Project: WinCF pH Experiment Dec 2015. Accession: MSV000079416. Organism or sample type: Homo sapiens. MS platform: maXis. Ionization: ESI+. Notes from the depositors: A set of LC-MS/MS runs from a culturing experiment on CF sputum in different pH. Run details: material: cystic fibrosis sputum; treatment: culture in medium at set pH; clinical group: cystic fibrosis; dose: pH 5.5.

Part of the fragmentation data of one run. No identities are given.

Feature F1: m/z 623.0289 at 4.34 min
m/e  RA
132.0987  0.19
155.1161  0.24
185.0975  0.28
191.9591  0.27
195.0729  0.21
207.0800  0.24
213.0787  0.27
233.0765  0.23
261.1171  0.28
277.1111  0.23
294.6852  0.22
310.9354  0.22
349.1440  0.22
386.2127  0.19
394.1920  0.20
415.9655  0.21
454.1849  0.20
455.9964  0.20
456.9854  0.23
466.9363  0.24
477.7806  0.24
478.0023  0.28
504.2077  0.22
539.9991  0.26
558.0217  0.33
605.9443  0.19
619.8570  0.25
623.0333  1.00

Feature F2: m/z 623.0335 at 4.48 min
m/e  RA
129.1026  0.21
136.0742  0.20
157.0809  0.28
163.0310  0.21
169.1408  0.21
173.1404  0.20
198.1225  0.23
209.0704  0.25
215.1326  0.24
229.1121  0.21
271.1870  0.20
291.1541  0.22
331.2665  0.23
340.1878  0.26
356.1580  0.23
362.1746  0.22
387.9499  0.22
395.2036  0.22
413.9637  0.22
416.0128  0.24
434.1066  0.23
478.2899  0.26
510.1000  0.21
540.0046  0.33
540.0531  0.20
584.8745  0.27
597.2468  0.23
623.0415  1.00

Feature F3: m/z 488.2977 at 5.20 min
m/e  RA
109.1029  0.06
140.1436  0.06
160.9083  0.08
168.0669  0.06
187.1479  0.08
199.1142  0.07
219.0809  0.06
241.1887  0.06
246.1474  0.08
250.1746  0.07
254.2852  0.06
266.1591  0.06
306.2215  0.06
338.2533  0.08
357.1677  0.07
370.1933  0.06
372.0200  0.06
378.1878  0.08
378.6635  0.11
396.2474  0.07
412.3027  0.06
413.2651  0.15
452.2682  0.06
456.2382  0.06
470.2785  0.14
470.3365  0.08
471.2908  0.06
488.2946  1.00

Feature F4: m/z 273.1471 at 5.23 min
m/e  RA
93.0726  0.63
95.0855  0.74
109.0924  0.54
113.9866  0.54
133.0960  0.55
151.1508  0.50
161.1251  0.50
172.0799  0.60
189.0782  0.63
194.0637  0.53
197.0970  0.58
208.0137  0.61
212.1049  0.65
222.1397  0.54
222.2404  0.59
230.1391  0.54
235.0966  0.62
235.1261  0.50
244.1337  0.64
245.1499  0.50
250.1053  0.53
253.1360  1.00
255.9902  0.56
257.0759  0.60
261.1762  0.63
271.0820  0.50

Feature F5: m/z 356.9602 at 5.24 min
m/e  RA
94.0281  0.03
99.0452  0.03
103.0393  0.03
105.0340  0.36
107.0857  0.04
111.0821  0.04
114.0941  0.04
120.0191  0.10
153.0656  0.04
168.9943  1.00
169.0182  0.05
169.9959  0.09
170.9897  0.11
184.9623  0.03
185.0384  0.03
186.0453  0.04
189.1082  0.04
194.0692  0.04
195.0782  0.14
196.0826  0.07
200.0324  0.03
214.1364  0.05
233.1555  0.04
239.0937  0.04
242.9143  0.05
295.2008  0.04
305.1577  0.04
355.3402  0.04

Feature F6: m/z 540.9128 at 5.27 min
m/e  RA
121.0336  0.08
152.9958  0.21
182.0754  0.07
200.9521  0.11
202.9482  0.10
210.0654  0.27
211.0655  0.07
231.0385  0.08
295.2041  0.07
329.9792  0.08
352.9465  0.76
353.9520  0.22
354.9421  1.00
355.9509  0.15
365.1271  0.07
378.0174  0.11
379.0312  0.72
380.0343  0.18
381.0280  0.60
381.0778  0.07
412.2781  0.07
425.1564  0.07
444.9267  0.10
446.9146  0.10
447.9238  0.07
481.2239  0.07
538.2834  0.08
540.9138  0.41

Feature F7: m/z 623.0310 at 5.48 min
m/e  RA
136.0741  0.38
207.1460  0.33
219.1457  0.34
237.1521  0.33
303.1229  0.47
304.0096  0.34
306.1658  0.45
316.0005  0.36
328.1116  0.34
328.8502  0.33
338.1034  0.33
340.2672  0.34
366.1691  0.36
367.1283  0.38
372.2232  0.38
377.1834  0.33
399.2050  0.54
411.9355  0.38
413.9796  0.38
415.9709  0.36
437.1996  0.50
455.9816  0.37
457.3940  0.33
488.7764  0.49
501.3911  0.36
529.2043  0.37
621.5168  0.33
623.0285  1.00

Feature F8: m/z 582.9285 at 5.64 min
m/e  RA
166.1320  0.12
168.9934  0.34
264.2621  0.11
282.2777  0.14
308.2635  0.12
311.1427  0.11
323.1184  0.12
324.0195  0.11
338.1055  0.17
352.3117  0.10
352.3565  0.13
354.9610  1.00
355.9638  0.19
356.9620  0.86
358.9584  0.18
413.8099  0.11
437.2310  0.13
439.8036  0.14
483.1191  0.10
485.7706  0.12
538.9177  0.12
540.9089  0.16
541.9224  0.15
541.9664  0.11
542.9115  0.15
543.9171  0.16
549.2100  0.10
559.9255  0.13

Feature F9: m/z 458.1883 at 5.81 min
m/e  RA
97.0983  0.06
114.0941  0.08
125.0620  0.08
125.9508  0.07
137.1382  0.07
139.0561  0.08
150.0603  0.09
154.9306  0.08
164.9196  0.07
185.1301  0.06
215.1937  0.06
236.0146  0.06
247.0339  0.07
255.1322  0.07
280.2674  0.06
319.1948  0.67
320.2040  0.10
321.2290  0.10
333.0487  0.06
337.2029  1.00
338.2074  0.29
339.1995  0.06
340.2010  0.08
341.2412  0.07
355.2130  0.09
411.1611  0.08
424.1571  0.08
455.4020  0.07

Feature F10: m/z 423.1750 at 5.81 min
m/e  RA
121.0249  0.08
135.0005  0.09
140.0635  0.08
140.1420  0.17
142.9381  1.00
146.9764  0.10
161.1277  0.08
165.0882  0.09
168.9908  0.08
187.1479  0.09
189.1302  0.11
197.0968  0.08
203.1059  0.09
204.1527  0.10
251.1659  0.10
285.1003  0.10
290.2929  0.08
307.1300  0.10
322.1577  0.08
326.2202  0.10
331.2129  0.15
341.1880  0.09
360.2437  0.10
363.2988  0.09
368.4473  0.10
383.3508  0.10
404.2971  0.08
421.2267  0.09

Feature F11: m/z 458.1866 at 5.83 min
m/e  RA
95.0846  0.04
114.0919  0.04
123.0407  0.04
135.1572  0.04
154.9343  0.04
180.1012  0.04
190.9497  0.05
241.1699  0.04
253.1133  0.05
263.2383  0.04
264.2715  0.05
267.1230  0.08
311.0616  0.06
319.1934  0.66
319.2365  0.04
320.1969  0.10
321.2304  0.07
322.2181  0.06
335.1924  0.07
337.0876  0.05
337.2044  1.00
337.2517  0.07
338.2071  0.17
339.1932  0.07
355.2102  0.25
356.2162  0.07
381.1972  0.05
456.2930  0.04

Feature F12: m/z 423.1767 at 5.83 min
m/e  RA
107.0486  0.09
120.0798  0.08
121.0970  0.07
140.9116  0.09
142.9379  1.00
149.0465  0.08
167.0760  0.08
184.0631  0.11
189.0699  0.07
194.9147  0.08
203.0010  0.10
255.2082  0.11
272.8357  0.07
283.2771  0.08
299.1932  0.10
307.0880  0.09
319.8886  0.07
320.2407  0.07
325.2118  0.09
341.1835  0.08
348.1854  0.07
350.3104  0.07
353.3306  0.11
356.2475  0.06
365.1689  0.09
367.3032  0.07
407.2681  0.08
421.4019  0.10

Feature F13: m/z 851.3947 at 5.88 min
m/e  RA
109.1007  0.10
138.0942  0.16
169.0708  0.15
184.0737  0.50
204.0901  0.15
212.1512  0.14
284.8619  0.12
303.2235  0.15
322.2253  0.10
365.1917  0.11
393.1626  0.10
411.1931  0.10
417.1604  0.12
436.2168  0.13
437.1950  1.00
437.2499  0.11
438.1952  0.20
439.1780  0.14
439.2058  0.10
455.1684  0.11
485.1480  0.11
529.1398  0.15
623.1577  0.10
625.5569  0.12
647.7869  0.11
747.4688  0.10
770.9714  0.10
807.9909  0.15

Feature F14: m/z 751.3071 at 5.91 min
m/e  RA
133.1082  0.12
153.0654  0.10
184.0740  0.30
186.0804  0.11
241.0124  0.11
264.2702  0.12
281.1330  0.12
296.8560  0.11
337.0986  0.26
338.1938  0.40
339.2443  0.11
354.2091  0.12
357.2498  0.11
373.2935  0.14
437.1923  1.00
437.9121  0.10
438.2001  0.40
440.2115  0.15
454.0449  0.12
457.0616  0.15
502.0404  0.11
577.5121  0.12
586.9473  0.12
607.5893  0.12
611.5255  0.13
641.3113  0.11
711.3581  0.11
716.8741  0.12

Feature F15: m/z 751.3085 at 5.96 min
m/e  RA
184.0726  0.16
204.0874  0.12
245.2655  0.09
300.1364  0.09
316.2160  0.12
317.3305  0.11
334.2943  0.09
337.1064  0.28
337.2143  0.09
338.1054  0.08
338.1904  0.08
363.2844  0.08
409.2004  0.09
437.1924  1.00
437.2504  0.15
437.8129  0.10
438.1949  0.12
439.1904  0.18
440.2131  0.10
455.1094  0.11
482.7344  0.09
519.3045  0.11
555.1094  0.08
588.4034  0.08
590.2083  0.08
620.6398  0.08
711.3885  0.08
748.6288  0.09

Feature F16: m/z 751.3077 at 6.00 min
m/e  RA
117.0689  0.04
129.1046  0.05
148.0290  0.04
157.0931  0.05
163.1171  0.05
277.2568  0.06
293.2394  0.04
300.1947  0.05
314.2745  0.05
337.1059  0.11
337.2334  0.09
341.3531  0.05
361.2765  0.04
363.2838  0.04
365.1424  0.08
390.9426  0.05
403.0347  0.04
431.8062  0.04
433.2118  0.04
437.1909  1.00
438.1960  0.17
440.1992  0.04
455.1938  0.06
497.3393  0.05
563.5480  0.06
576.2186  0.06
630.6249  0.05
735.4358  0.04

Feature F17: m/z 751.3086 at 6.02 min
m/e  RA
138.0522  0.05
145.0954  0.05
184.0721  0.07
189.1657  0.06
199.1534  0.05
211.1275  0.06
251.2320  0.05
301.0841  0.04
303.1296  0.05
313.2675  0.04
337.1018  0.17
365.1310  0.07
365.9863  0.06
392.2871  0.04
412.9123  0.04
415.3355  0.07
435.1900  0.08
437.1924  1.00
438.1954  0.28
440.1827  0.05
441.0548  0.04
448.9049  0.04
485.1395  0.05
512.2524  0.06
520.2787  0.04
563.4822  0.05
600.3156  0.05
649.0020  0.05

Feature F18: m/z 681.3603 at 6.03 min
m/e  RA
121.0664  0.08
131.0692  0.11
146.9812  0.08
271.3046  0.08
285.2581  0.09
302.2996  0.08
313.2042  0.08
327.3377  0.08
358.9920  0.08
362.2650  0.08
365.1322  0.21
366.1330  0.11
382.9577  0.09
386.2403  0.08
401.1932  0.09
408.1795  0.07
437.1926  1.00
438.1964  0.33
439.1909  0.07
457.9763  0.08
471.1947  0.08
476.2483  0.11
514.0672  0.09
538.1131  0.08
555.1279  0.07
558.8766  0.09
562.4398  0.08
620.2979  0.09

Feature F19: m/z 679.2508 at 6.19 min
m/e  RA
204.0805  0.14
233.1101  0.14
250.1463  0.12
259.2768  0.15
283.2974  0.13
292.3016  0.14
294.3000  0.13
318.3122  0.13
335.2073  0.12
337.1050  0.75
337.2328  0.15
338.1074  0.14
338.7177  0.18
353.1815  0.12
365.1353  1.00
365.1976  0.14
367.2502  0.15
368.1460  0.13
399.2486  0.13
410.7904  0.13
431.2243  0.16
437.1911  0.28
439.1992  0.12
449.0483  0.12
451.9385  0.15
459.2452  0.15
495.4352  0.15
656.4937  0.13

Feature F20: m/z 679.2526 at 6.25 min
m/e  RA
110.0704  0.05
133.0647  0.07
165.0895  0.05
184.0698  0.09
199.1898  0.07
201.1248  0.05
241.1268  0.07
270.3199  0.06
278.8647  0.06
330.1671  0.05
337.1031  0.65
337.1941  0.05
338.1019  0.19
339.1018  0.05
339.2739  0.05
346.0411  0.07
353.1963  0.05
363.2570  0.06
365.1343  1.00
365.1938  0.06
366.1382  0.37
366.2563  0.05
367.1413  0.05
437.1890  0.12
438.1899  0.09
458.9084  0.06
501.7915  0.06
635.3953  0.05

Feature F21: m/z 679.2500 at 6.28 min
m/e  RA
133.0871  0.05
149.0588  0.04
173.1272  0.04
177.1126  0.06
182.1292  0.04
206.1172  0.04
251.2321  0.04
273.2367  0.06
278.8448  0.05
291.2267  0.06
300.2845  0.04
337.1015  0.78
338.1077  0.30
339.1107  0.06
355.2054  0.04
357.2954  0.03
365.1335  1.00
366.1403  0.34
366.2298  0.04
367.1376  0.06
378.1839  0.05
385.0341  0.05
391.3635  0.04
421.1778  0.05
421.2308  0.05
437.1907  0.06
463.9774  0.04
677.3754  0.05

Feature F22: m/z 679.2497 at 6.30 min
m/e  RA
129.0980  0.03
130.1028  0.03
133.0832  0.05
184.0741  0.04
184.1010  0.04
185.0760  0.05
187.0691  0.04
209.1220  0.04
244.0995  0.03
263.2329  0.04
281.2568  0.04
291.2388  0.05
293.0668  0.04
314.2219  0.05
334.2035  0.03
337.1029  0.69
338.1081  0.20
343.1444  0.04
355.2056  0.06
357.1790  0.04
365.1344  1.00
366.1371  0.28
367.1377  0.03
373.1443  0.04
423.2448  0.03
432.0751  0.04
507.1542  0.04
619.2787  0.04

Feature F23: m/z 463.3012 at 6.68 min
m/e  RA
95.0874  0.12
102.0891  0.13
109.1028  0.18
123.0628  0.16
125.0577  0.13
136.0601  0.12
184.0671  0.16
215.0857  0.12
235.1723  0.15
244.1210  0.13
250.2561  0.17
255.2432  0.15
258.0332  0.14
282.8925  0.13
290.2724  0.13
290.9333  0.14
313.1930  0.14
337.1655  0.14
337.2738  0.12
351.2561  0.13
365.1386  0.15
385.1665  0.12
387.1118  0.16
391.1768  0.15
401.1572  0.13
411.8060  0.14
436.4244  0.12
463.3013  1.00

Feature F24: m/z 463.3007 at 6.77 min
m/e  RA
109.0998  0.10
110.0727  0.11
112.0881  0.12
112.9886  0.10
118.9196  0.13
152.1400  0.11
159.0879  0.13
162.9473  0.10
164.9198  0.17
181.1595  0.11
186.0809  0.15
189.1058  0.10
195.0067  0.11
215.0715  0.09
238.1115  0.10
241.2105  0.13
334.2074  0.11
336.3368  0.10
385.2920  0.09
389.3530  0.11
394.2045  0.11
400.2545  0.11
405.2894  0.10
418.2378  0.10
419.1693  0.10
421.1864  0.09
425.3498  0.11
463.3015  1.00

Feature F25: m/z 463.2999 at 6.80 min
m/e  RA
104.1096  0.09
105.0691  0.08
120.9637  0.09
121.0993  0.08
137.1313  0.09
143.1244  0.08
161.9666  0.08
162.9446  0.09
210.0862  0.09
220.8499  0.08
227.2083  0.08
280.2608  0.10
292.2918  0.10
293.1996  0.08
304.8698  0.10
310.3060  0.19
321.3270  0.10
333.2376  0.09
355.1344  0.08
357.2173  0.08
365.1313  0.09
367.1550  0.10
385.1825  0.08
390.2986  0.09
420.3502  0.08
421.0882  0.09
446.3102  0.09
463.3022  1.00

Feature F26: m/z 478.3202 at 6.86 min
m/e  RA
104.1066  0.06
107.0816  0.07
109.1029  0.07
124.9982  0.06
155.0123  0.14
156.0759  0.08
166.0654  0.07
173.0227  0.08
173.1351  0.07
180.0881  0.08
180.9534  0.06
181.0383  0.08
184.0735  0.16
190.0335  0.08
209.0157  0.06
215.0247  0.07
257.0282  0.07
277.2174  0.07
279.0972  0.06
300.2019  0.06
310.3090  0.20
341.3039  0.35
358.1678  0.09
359.2823  0.07
395.3853  0.06
439.3575  0.07
449.2000  0.06
478.3219  1.00

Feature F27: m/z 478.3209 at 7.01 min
m/e  RA
125.0691  0.08
162.9448  0.06
176.0720  0.07
178.1143  0.07
180.0029  0.06
184.0681  0.14
221.1575  0.06
233.2015  0.08
241.0964  0.07
252.1471  0.09
285.2855  0.07
295.1775  0.07
295.2185  0.08
303.3067  0.10
310.3011  0.08
339.2838  0.06
341.3012  0.72
351.1861  0.06
355.2060  0.06
361.3355  0.07
396.9962  0.08
405.3056  0.06
418.2055  0.07
421.2845  0.07
434.2271  0.08
449.2787  0.11
475.3515  0.07
478.3229  1.00

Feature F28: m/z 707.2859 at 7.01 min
m/e  RA
95.0876  0.13
98.1040  0.15
121.0645  0.15
127.1527  0.19
131.0706  0.13
142.0280  0.12
150.1410  0.12
166.1681  0.12
184.0723  0.63
185.0750  0.11
204.0849  0.12
268.1447  0.17
339.3771  0.13
364.2689  0.15
365.1360  0.60
365.2191  0.11
366.1361  0.30
367.1375  0.14
367.2202  0.12
375.1712  0.11
407.1768  0.19
427.3901  0.12
438.2130  0.12
562.4927  0.12
564.5368  1.00
565.5410  0.66
566.5347  0.14
705.4626  0.15

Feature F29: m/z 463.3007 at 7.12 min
m/e  RA
110.0692  0.04
120.0775  0.04
127.0373  0.04
129.1407  0.04
135.0763  0.04
141.0485  0.04
158.0712  0.04
162.0625  0.05
176.0162  0.04
184.0670  0.06
186.0834  0.06
187.0922  0.05
199.1027  0.05
210.9483  0.04
224.9810  0.04
233.1341  0.04
238.0281  0.04
252.1401  0.05
259.1036  0.04
264.2649  0.04
294.3098  0.11
301.1459  0.04
301.1805  0.05
337.1564  0.07
337.2189  0.06
392.2903  0.08
398.2715  0.04
463.3027  1.00

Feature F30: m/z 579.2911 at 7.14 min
m/e  RA
107.0486  0.04
165.1596  0.04
184.0685  0.08
197.1078  0.04
256.2923  0.04
258.2820  0.04
264.1390  0.05
270.3198  0.05
273.2299  0.04
281.1431  0.05
286.3098  0.06
293.1311  0.06
294.2043  0.05
298.3116  0.15
301.0909  0.05
301.1384  1.00
302.1409  0.21
303.1427  0.08
304.2296  0.04
304.2858  0.04
319.2276  0.04
320.1695  0.05
340.3328  0.05
364.2789  0.06
374.8354  0.05
520.2648  0.04
577.2082  0.05
577.3596  0.04

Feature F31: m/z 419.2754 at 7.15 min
m/e  RA
98.9878  0.06
119.0863  0.05
129.0920  0.15
135.1133  0.06
136.0624  0.05
136.9294  0.06
142.0537  0.05
149.0236  0.05
149.1217  0.05
156.0735  0.06
162.0929  0.05
171.0631  0.06
184.0749  0.08
196.9655  0.05
216.9848  0.05
227.1930  0.06
231.0959  0.05
292.2197  0.06
293.1355  0.12
314.2060  0.05
319.2134  0.05
333.1744  0.06
353.3231  0.05
359.1930  0.07
362.2799  0.05
375.4245  0.06
383.3388  0.05
419.2747  1.00

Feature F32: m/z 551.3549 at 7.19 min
m/e  RA
104.1049  0.07
119.0842  0.06
130.1072  0.05
139.0583  0.04
141.1619  0.04
150.0262  0.05
165.0906  0.05
173.0931  0.04
174.1304  0.04
184.0717  0.37
240.0999  0.04
247.1650  0.04
270.3123  0.09
277.2172  0.06
279.1302  0.04
292.2436  0.05
319.1673  0.04
331.2149  0.07
341.2173  0.05
343.1857  0.05
369.3355  0.05
389.2661  0.05
417.7088  0.05
417.8185  0.04
478.3242  0.06
479.3303  0.05
503.2308  0.05
551.3530  1.00

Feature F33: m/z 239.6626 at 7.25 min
m/e  RA
121.0970  0.04
126.0802  0.04
134.0956  0.05
135.0650  0.04
143.0717  0.07
150.0774  0.04
151.0858  0.06
157.0850  0.06
158.9700  0.04
160.9865  0.03
165.1006  0.23
168.0832  0.05
173.1314  0.04
174.0990  0.04
181.0870  0.05
182.0848  0.06
185.1294  0.04
189.1018  0.08
190.1075  0.04
192.8665  0.04
196.1072  0.06
203.1108  0.22
204.1165  0.50
205.1139  0.04
211.1187  0.04
218.1328  1.00
225.1361  0.04
237.1307  0.04

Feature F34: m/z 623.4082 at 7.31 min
m/e  RA
95.0894  0.16
97.1004  0.13
104.1137  0.17
127.0509  0.13
131.0728  0.14
155.0081  0.21
180.1895  0.13
184.0758  0.36
188.1120  0.18
243.1935  0.20
271.2218  0.21
271.3213  0.13
290.2085  0.13
321.2403  0.33
322.2433  0.47
323.1953  0.26
323.2556  1.00
324.2050  0.20
324.2585  0.60
325.2561  0.14
341.2035  0.44
341.2996  0.17
344.0106  0.13
359.2683  0.13
439.4078  0.13
440.7464  0.15
539.9968  0.14
620.4421  0.14

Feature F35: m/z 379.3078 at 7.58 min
m/e  RA
95.0835  0.05
105.0691  0.05
107.0857  0.06
121.0970  0.05
123.1136  0.05
133.0648  0.05
133.0992  0.05
151.1508  0.06
153.0853  0.04
158.1039  0.04
161.0293  0.05
177.1681  0.05
182.0814  0.14
184.0740  0.08
185.0760  0.05
195.0897  0.05
196.0953  0.04
220.1797  0.05
229.1179  0.05
238.1265  0.05
240.1432  0.05
264.2633  0.08
276.7442  0.05
311.2126  0.05
321.2449  0.06
322.3468  0.05
359.1842  0.05
379.3087  1.00

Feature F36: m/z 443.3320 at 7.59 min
m/e  RA
129.1421  0.09
133.0166  0.07
136.9239  0.07
137.0428  0.06
157.0633  0.08
157.9890  0.08
162.9496  0.07
163.0182  0.06
177.0993  0.08
184.0724  0.12
185.1513  0.10
210.1898  0.09
214.1015  0.06
229.1721  0.07
237.1796  0.10
242.2425  0.06
250.1116  0.07
271.1770  0.06
311.0198  0.07
317.1251  0.07
318.1526  0.08
331.2156  0.12
337.2043  0.07
345.1690  0.08
359.1955  0.07
393.1470  0.07
424.3291  0.13
443.3319  1.00

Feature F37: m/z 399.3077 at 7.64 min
m/e  RA
95.0874  0.17
97.1003  0.18
109.1045  0.20
124.9968  0.32
147.1187  0.17
149.1292  0.17
156.1329  0.16
163.0144  0.27
175.0156  0.39
184.0688  0.39
192.0557  0.17
210.0141  0.17
231.0733  0.18
247.1995  0.17
264.2619  0.17
268.1573  0.22
293.1824  0.17
295.1941  0.26
313.2042  0.26
319.1915  0.37
320.1930  0.27
321.2769  0.18
337.2019  0.24
339.2153  0.17
342.1765  0.17
359.1880  0.23
397.2260  0.17
399.3070  1.00

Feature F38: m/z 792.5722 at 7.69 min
m/e  RA
121.1059  0.02
123.1181  0.02
124.9991  0.04
141.1597  0.02
184.0719  1.00
185.0767  0.09
186.0752  0.04
261.1721  0.02
262.1851  0.03
267.2742  0.02
339.2875  0.03
341.3029  0.04
352.2861  0.05
353.2938  0.03
354.3024  0.03
526.3320  0.04
603.5358  0.04
604.5492  0.03
605.5471  0.34
606.5540  0.20
607.5560  0.10
673.4307  0.02
731.4815  0.03
735.5716  0.03
780.5449  0.03
788.6138  0.06
789.6157  0.03
790.6478  0.02

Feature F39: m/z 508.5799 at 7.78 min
m/e  RA
123.1159  0.14
124.0102  0.05
129.0461  0.05
141.0653  0.06
149.0201  0.06
173.0159  0.07
184.0689  0.05
187.1644  0.05
206.1945  0.06
211.0960  0.06
216.0618  0.09
222.0778  0.06
230.1996  0.06
258.2737  0.07
289.2476  0.05
295.3058  0.05
298.2317  0.05
302.7667  0.05
336.2529  0.06
338.3426  0.20
369.3341  1.00
370.3373  0.19
405.3094  0.06
440.3501  0.05
447.2633  0.05
451.3320  0.05
452.3329  0.06
508.5753  0.16

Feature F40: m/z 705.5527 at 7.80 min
m/e  RA
135.1168  0.14
155.1755  0.07
156.0832  0.09
184.0718  0.76
185.0791  0.08
265.2513  0.21
266.2789  0.07
279.2639  0.07
298.3116  0.11
322.3057  0.08
337.2227  0.08
339.2835  0.85
339.3983  0.08
340.2885  0.22
343.1939  0.10
360.4133  0.08
364.2565  0.10
365.2792  0.08
374.2930  0.12
400.2141  0.09
439.3447  0.07
507.8614  0.08
546.5385  0.08
564.5313  1.00
564.6275  0.08
565.5355  0.57
566.5486  0.28
567.5505  0.11

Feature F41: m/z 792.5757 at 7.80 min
m/e  RA
141.1643  0.02
184.0718  1.00
185.0736  0.14
185.1137  0.03
186.0742  0.06
265.2552  0.04
268.2626  0.02
339.2861  0.02
342.3088  0.05
352.2866  0.05
355.2754  0.03
363.7724  0.02
409.2806  0.02
421.2730  0.02
485.2619  0.02
603.5292  0.03
604.5411  0.03
605.5474  0.28
605.6343  0.03
606.5524  0.26
607.5563  0.02
608.5648  0.02
609.5121  0.02
733.5003  0.02
735.5189  0.03
788.6149  0.03
789.6171  0.02
790.6291  0.02

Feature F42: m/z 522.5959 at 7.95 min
m/e  RA
89.0628  0.08
125.1357  0.06
130.0825  0.06
133.0833  0.06
140.1414  0.05
141.1551  0.08
184.0729  0.14
209.0820  0.06
228.1714  0.07
250.1434  0.07
252.1123  0.06
271.3149  0.05
317.1397  0.06
322.3009  0.08
352.3513  0.06
353.3587  0.09
362.2013  0.06
370.2626  0.06
373.2023  0.07
383.3507  0.23
383.4253  0.06
412.2750  0.06
425.3623  0.06
425.4073  0.07
463.2504  0.06
464.3524  0.06
520.5880  0.06
522.5939  1.00

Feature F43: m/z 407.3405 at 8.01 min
m/e  RA
94.0668  0.05
107.0826  0.05
121.0993  0.04
125.0001  0.10
166.0594  0.05
177.1130  0.04
182.0828  0.05
183.0802  0.05
183.1690  0.04
184.0710  0.46
184.1092  0.05
185.0707  0.04
197.0497  0.05
205.1282  0.04
206.1431  0.04
217.2136  0.04
250.1750  0.04
252.1500  0.04
264.2690  0.21
265.2681  0.07
291.1778  0.04
295.1226  0.05
315.2024  0.04
335.2329  0.04
373.1521  0.04
387.2023  0.04
392.3554  0.04
407.3397  1.00

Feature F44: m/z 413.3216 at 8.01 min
m/e  RA
104.1052  0.12
112.1091  0.15
125.0016  0.21
135.1146  0.11
149.1365  0.11
157.2054  0.13
161.1253  0.25
173.1299  0.12
184.0725  0.33
185.0734  0.14
198.9712  0.12
219.0692  0.19
225.1096  0.12
254.2884  0.11
255.1800  0.11
293.2098  0.11
301.2500  0.11
301.9854  0.11
306.2285  0.11
308.1693  0.13
311.1918  0.12
312.2939  0.11
313.2022  0.30
329.1928  0.11
337.2020  0.11
339.2229  0.12
351.1783  0.12
413.3199  1.00

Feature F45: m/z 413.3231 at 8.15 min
m/e  RA
94.0746  0.13
109.1030  0.15
113.0499  0.13
124.9980  0.12
154.9432  0.11
162.9499  0.12
173.1354  0.15
175.1474  0.11
177.1632  0.11
184.0700  0.25
195.0672  0.12
233.1985  0.14
251.1821  0.14
264.2658  0.26
265.2490  0.21
272.2916  0.13
280.3045  0.13
305.2904  0.12
313.2893  0.11
317.1965  0.12
321.2704  0.13
334.1386  0.11
337.1944  0.12
339.2174  0.17
340.3044  0.15
365.3545  0.11
389.9183  0.14
413.3245  1.00

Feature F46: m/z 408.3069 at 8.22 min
m/e  RA
91.0586  0.13
109.1030  0.11
120.0778  0.14
122.0573  0.30
127.0061  0.13
135.1159  0.21
137.0798  0.13
150.0871  0.15
158.1116  0.11
168.1702  0.12
178.1160  0.25
179.1291  0.13
181.9846  0.11
184.0724  1.00
193.1208  0.12
211.0123  0.12
215.0365  0.11
221.1793  0.11
250.1764  0.54
251.1855  0.22
264.1492  0.12
264.2660  0.25
265.2679  0.18
266.1777  0.19
267.1787  0.12
299.1904  0.11
306.1800  0.12
339.2268  0.11

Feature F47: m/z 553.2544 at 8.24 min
m/e  RA
98.9899  0.07
164.0351  0.07
184.0687  0.07
195.1121  0.09
223.0564  0.06
233.0859  0.07
258.2791  0.06
264.2621  0.07
268.3008  0.08
285.0099  0.07
285.1106  0.06
301.2120  0.13
331.2317  0.07
339.2096  0.07
357.2129  0.07
359.2484  0.07
379.7669  0.07
392.2176  0.06
409.3676  0.08
419.1847  0.10
420.1902  0.09
425.3086  0.07
442.1288  0.07
479.7082  0.07
491.3024  0.06
491.3641  0.07
517.2772  0.07
553.2552  1.00

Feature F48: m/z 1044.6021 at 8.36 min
m/e  RA
164.1064  0.10
220.1619  0.18
221.1737  1.00
222.1780  0.28
222.2229  0.07
223.1864  0.17
249.1637  0.13
250.1746  0.62
251.1803  0.11
251.2102  0.07
266.1705  0.23
292.1080  0.07
294.1654  0.09
334.3039  0.16
362.2989  0.14
363.3121  0.07
401.2055  0.07
406.3000  0.10
406.3385  0.07
407.2565  0.10
407.2989  0.08
408.3050  0.36
408.3616  0.07
409.3092  0.17
410.3224  0.11
659.2800  0.14
660.2936  0.08
783.5662  0.10

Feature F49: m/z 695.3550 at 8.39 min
m/e  RA
101.0615  0.13
133.0809  0.11
135.1181  0.15
141.1219  0.13
152.1007  0.11
157.0983  0.14
172.1322  0.11
184.0703  1.00
185.0757  0.17
204.0847  0.12
250.1747  0.18
308.0611  0.13
311.2058  0.19
326.2958  0.12
328.2270  0.16
330.7275  0.15
335.2547  0.13
337.2013  0.12
350.2625  0.12
355.1570  0.11
363.2232  0.20
365.3100  0.18
419.3319  0.11
426.3137  0.13
432.3894  0.12
479.3251  0.13
637.2938  0.26
693.5217  0.25

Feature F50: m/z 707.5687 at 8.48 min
m/e  RA
125.0046  0.08
163.1022  0.09
169.1901  0.08
184.0709  1.00
185.0709  0.15
186.0731  0.21
204.0878  0.09
252.2577  0.08
268.2295  0.08
307.1968  0.08
319.2237  0.07
323.1831  0.08
339.1905  0.08
339.2858  0.09
340.2822  0.08
340.3182  0.09
349.2851  0.08
351.2450  0.10
358.2173  0.08
381.2868  0.07
439.3109  0.08
530.8528  0.08
550.4272  0.08
563.5380  0.20
564.5355  0.74
565.5334  0.38
566.5498  0.49
567.5427  0.18

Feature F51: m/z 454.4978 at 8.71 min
m/e  RA
96.9224  0.17
121.0995  0.11
132.1014  0.12
172.0621  0.11
212.2366  0.11
225.1935  0.11
226.2493  0.47
230.2470  0.18
231.2477  0.12
239.1313  0.12
241.1737  0.14
245.1975  0.18
245.2629  0.11
254.2833  0.19
282.2751  0.11
282.3152  0.12
289.1093  0.11
291.2563  0.12
294.1574  0.11
296.3230  0.13
315.1676  0.12
336.3919  0.12
340.3375  0.12
382.3307  0.13
406.3265  0.12
436.4809  0.18
437.4982  0.21
454.4960  1.00
